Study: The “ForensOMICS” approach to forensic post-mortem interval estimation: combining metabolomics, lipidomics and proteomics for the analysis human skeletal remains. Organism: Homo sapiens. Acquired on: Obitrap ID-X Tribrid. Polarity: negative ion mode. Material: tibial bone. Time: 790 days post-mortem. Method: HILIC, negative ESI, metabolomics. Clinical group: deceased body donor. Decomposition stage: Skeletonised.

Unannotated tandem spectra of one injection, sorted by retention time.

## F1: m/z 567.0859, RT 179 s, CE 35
S (over 50%)	299.025
M (15 to 50%)	115.975; 127.962; 152.935; 193.823; 200.774; 282.993; 396.236

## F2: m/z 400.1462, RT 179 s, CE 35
S (over 50%)	74.900; 90.125; 110.031; 125.140; 213.894; 228.982; 237.726; 346.841

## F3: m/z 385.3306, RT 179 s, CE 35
S (over 50%)	112.985; 385.330
M (15 to 50%)	180.912; 248.898
W (up to 15%)	75.008; 180.972; 248.959; 286.267; 300.022; 307.037; 316.885

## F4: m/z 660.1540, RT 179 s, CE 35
S (over 50%)	91.021; 165.040; 480.296; 481.298; 482.299; 614.394
M (15 to 50%)	93.018; 108.917; 167.037; 212.196

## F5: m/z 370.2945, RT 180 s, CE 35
S (over 50%)	173.407
W (up to 15%)	68.593; 125.728; 147.894; 155.692; 198.446; 206.529; 317.153

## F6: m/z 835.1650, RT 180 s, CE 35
S (over 50%)	223.027; 225.006; 266.162; 283.700; 299.024; 354.828; 382.966; 510.441; 550.457; 721.284
M (15 to 50%)	108.927; 149.009; 169.809

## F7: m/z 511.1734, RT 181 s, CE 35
S (over 50%)	102.956; 315.061; 333.072; 465.169
M (15 to 50%)	101.868; 113.937; 206.102; 238.930; 306.916
W (up to 15%)	446.056; 449.133

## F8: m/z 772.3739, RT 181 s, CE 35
S (over 50%)	100.933; 115.920; 158.974; 594.381
M (15 to 50%)	105.049; 169.218; 217.791; 366.388; 411.888; 462.285; 526.688; 555.329; 559.517; 694.167

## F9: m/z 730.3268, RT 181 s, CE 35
S (over 50%)	100.934; 158.976; 462.288; 552.338; 594.385; 684.436
M (15 to 50%)	94.082; 95.125; 115.920; 158.969; 196.139; 305.309; 565.555; 614.815; 618.613; 646.341
W (up to 15%)	309.297

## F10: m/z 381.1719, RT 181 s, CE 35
S (over 50%)	381.172
M (15 to 50%)	99.925; 116.928; 176.900; 244.887
W (up to 15%)	72.026; 73.956; 75.977; 82.924; 100.933; 260.872; 268.900; 350.281; 374.361

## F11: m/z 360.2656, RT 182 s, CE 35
S (over 50%)	91.022; 128.919; 132.054; 203.900; 271.077; 341.246

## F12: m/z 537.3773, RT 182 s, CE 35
S (over 50%)	72.993; 537.378
M (15 to 50%)	112.985; 129.055; 223.027; 226.000; 290.362; 359.098; 491.192
W (up to 15%)	86.873; 198.037

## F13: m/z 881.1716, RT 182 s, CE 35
S (over 50%)	92.995; 108.046; 118.007; 125.134; 141.845; 347.729; 826.091; 846.173

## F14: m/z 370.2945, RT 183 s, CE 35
S (over 50%)	112.985
M (15 to 50%)	66.041; 247.228; 249.877; 303.119; 326.091; 340.688

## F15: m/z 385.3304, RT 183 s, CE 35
S (over 50%)	112.985; 385.331
M (15 to 50%)	180.912; 248.899
W (up to 15%)	72.993; 75.008; 88.035; 88.878; 115.964; 148.098; 180.972; 248.959; 316.885; 370.313

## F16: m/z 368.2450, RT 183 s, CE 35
S (over 50%)	224.076; 296.097; 324.092
M (15 to 50%)	199.044; 268.066
W (up to 15%)	98.987; 137.973; 143.058; 183.049; 212.202; 224.007; 226.019; 238.054; 238.092; 244.204; 268.863

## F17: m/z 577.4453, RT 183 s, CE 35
S (over 50%)	577.444
M (15 to 50%)	219.175; 238.187; 246.171; 304.911; 406.057; 463.041; 516.414

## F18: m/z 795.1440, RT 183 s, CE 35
S (over 50%)	98.980; 152.124; 167.145; 204.017; 310.817; 316.232; 320.706

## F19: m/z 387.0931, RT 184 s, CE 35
S (over 50%)	63.885; 69.012; 111.993; 140.131; 149.008; 153.067; 178.141; 243.918; 260.872; 295.698; 300.821; 373.096

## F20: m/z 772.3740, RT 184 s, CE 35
S (over 50%)	100.933; 115.920; 158.974; 462.285; 594.383; 726.482
M (15 to 50%)	87.954; 95.097; 102.868; 145.956; 178.074; 213.225; 252.022; 435.123; 738.907

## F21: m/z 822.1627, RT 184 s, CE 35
S (over 50%)	96.104; 110.967; 119.901; 149.921; 158.819; 164.963; 170.138; 170.971; 312.974; 335.120; 338.056; 356.928; 357.002
M (15 to 50%)	89.949

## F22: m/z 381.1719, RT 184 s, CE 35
S (over 50%)	176.900; 244.886; 335.330; 381.173
M (15 to 50%)	133.011

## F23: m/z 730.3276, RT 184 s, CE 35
S (over 50%)	100.934; 158.976; 462.288; 552.339; 594.384; 684.436
M (15 to 50%)	103.080; 115.921; 125.156; 224.923; 245.727; 253.118; 256.890; 342.050; 676.870

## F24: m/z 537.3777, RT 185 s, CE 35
S (over 50%)	72.993; 112.985; 537.378
M (15 to 50%)	93.033; 128.859; 223.096; 225.881; 272.085; 312.064; 324.891; 348.309

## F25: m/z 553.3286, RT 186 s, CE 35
S (over 50%)	494.359
M (15 to 50%)	134.968; 362.938; 386.366; 446.172; 535.650

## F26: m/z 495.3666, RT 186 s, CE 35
S (over 50%)	173.409
M (15 to 50%)	69.435; 116.696; 181.087; 238.647; 303.598; 435.635; 495.368
W (up to 15%)	81.820; 120.640

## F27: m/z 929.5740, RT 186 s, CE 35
S (over 50%)	221.153; 257.153; 653.401; 707.414; 929.574
M (15 to 50%)	101.864; 111.930; 142.079; 144.924; 222.845; 371.682

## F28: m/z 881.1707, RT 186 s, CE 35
S (over 50%)	223.027; 299.024
M (15 to 50%)	91.021; 108.102; 165.040; 217.965; 225.006; 387.140; 423.274; 451.133; 459.527; 481.126; 494.101; 552.598; 692.344

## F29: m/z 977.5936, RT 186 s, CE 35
S (over 50%)	655.419
M (15 to 50%)	277.179; 678.586
W (up to 15%)	101.868; 107.912; 121.044; 131.902; 142.908; 184.963; 279.923; 340.698; 534.428; 943.847

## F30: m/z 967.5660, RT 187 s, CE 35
S (over 50%)	655.420
M (15 to 50%)	128.876; 231.050; 233.964; 366.264; 372.173; 770.547; 801.426; 805.790; 919.827

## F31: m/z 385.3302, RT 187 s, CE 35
S (over 50%)	112.985; 385.331
M (15 to 50%)	180.911; 248.898
W (up to 15%)	78.928; 87.020; 107.139; 180.920; 180.972; 183.088; 248.959; 348.296

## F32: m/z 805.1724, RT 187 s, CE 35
S (over 50%)	165.040; 223.027
M (15 to 50%)	239.057; 401.493; 630.169; 711.666

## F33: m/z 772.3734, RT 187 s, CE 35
S (over 50%)	100.933; 158.975; 594.381
M (15 to 50%)	115.920; 191.941; 212.073; 462.285; 477.584; 648.362; 726.477; 756.423
W (up to 15%)	93.858; 95.078

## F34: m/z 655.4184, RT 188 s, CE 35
S (over 50%)	223.027; 655.420
M (15 to 50%)	91.022; 100.933; 165.040; 229.281; 508.451; 600.485

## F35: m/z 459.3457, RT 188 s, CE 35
S (over 50%)	186.928; 254.916; 459.347
M (15 to 50%)	100.933; 149.060; 186.937; 193.049; 322.903
W (up to 15%)	172.899; 205.237; 276.052; 276.907; 344.893; 411.822

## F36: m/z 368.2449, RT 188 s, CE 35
S (over 50%)	224.076; 296.097; 324.091
M (15 to 50%)	156.998; 199.045; 268.066
W (up to 15%)	109.111; 308.302

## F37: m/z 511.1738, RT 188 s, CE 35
S (over 50%)	333.072; 465.169
M (15 to 50%)	71.027; 102.956; 107.027; 112.985; 120.940; 216.136; 228.014; 238.931; 311.021; 315.061; 401.886
W (up to 15%)	76.979; 103.042; 212.896; 260.882

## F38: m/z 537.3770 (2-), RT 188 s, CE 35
S (over 50%)	173.408
M (15 to 50%)	112.985; 125.156; 167.295; 218.641; 248.960; 295.631; 315.430; 331.467; 358.094; 491.189; 790.919; 915.409
W (up to 15%)	105.608; 107.300; 111.705; 115.794; 118.509; 131.112; 149.174; 153.608; 161.779; 284.833

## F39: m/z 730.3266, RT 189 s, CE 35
S (over 50%)	100.934; 158.975; 462.287; 552.336; 684.436
M (15 to 50%)	101.970; 115.921; 137.035; 154.061; 303.207; 404.315; 467.404; 469.786; 594.383; 603.054; 660.096

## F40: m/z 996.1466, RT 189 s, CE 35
S (over 50%)	100.933; 108.103; 155.111; 224.076; 247.123; 254.208; 314.861; 394.106; 407.322

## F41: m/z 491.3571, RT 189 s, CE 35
S (over 50%)	71.047; 73.953; 146.982; 154.994; 160.858; 225.007; 263.095; 374.096; 377.403; 459.923; 469.459

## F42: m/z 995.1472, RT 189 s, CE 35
S (over 50%)	100.933; 115.920; 201.870; 288.905; 332.307; 360.400
M (15 to 50%)	192.062

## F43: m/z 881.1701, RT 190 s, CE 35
S (over 50%)	223.027; 225.006; 299.024; 357.011
M (15 to 50%)	106.075; 165.040; 282.995; 513.188; 846.927

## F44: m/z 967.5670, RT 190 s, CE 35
S (over 50%)	655.419
M (15 to 50%)	106.122; 125.051; 147.174; 207.808; 295.367; 464.489; 485.820; 575.908; 882.385

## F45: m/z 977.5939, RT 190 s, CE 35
S (over 50%)	655.419
M (15 to 50%)	277.179
W (up to 15%)	125.103; 189.218; 298.753; 499.451; 503.223; 726.208; 790.889

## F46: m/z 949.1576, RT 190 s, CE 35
S (over 50%)	117.049; 141.056; 186.786; 502.168; 676.570; 699.091; 940.013

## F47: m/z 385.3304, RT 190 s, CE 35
S (over 50%)	112.985; 385.331
M (15 to 50%)	180.912; 248.899
W (up to 15%)	83.963; 89.067; 180.920; 180.972; 184.820; 240.932; 248.959; 262.786; 264.103; 279.073; 316.886

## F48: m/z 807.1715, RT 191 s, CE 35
S (over 50%)	149.165; 168.113; 170.884; 189.157; 223.028; 242.974; 286.740; 416.962; 555.462; 628.519
M (15 to 50%)	88.110; 102.903; 113.892

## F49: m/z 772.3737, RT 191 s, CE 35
S (over 50%)	108.925; 108.952; 148.844; 152.852; 158.975; 161.047; 173.924; 260.853; 281.752; 515.687; 726.462

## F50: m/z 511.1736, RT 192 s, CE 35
S (over 50%)	102.956; 333.071; 465.168
M (15 to 50%)	238.930; 350.158; 381.213

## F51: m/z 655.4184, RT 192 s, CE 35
S (over 50%)	152.878; 223.028; 292.955; 387.040; 582.216; 655.423
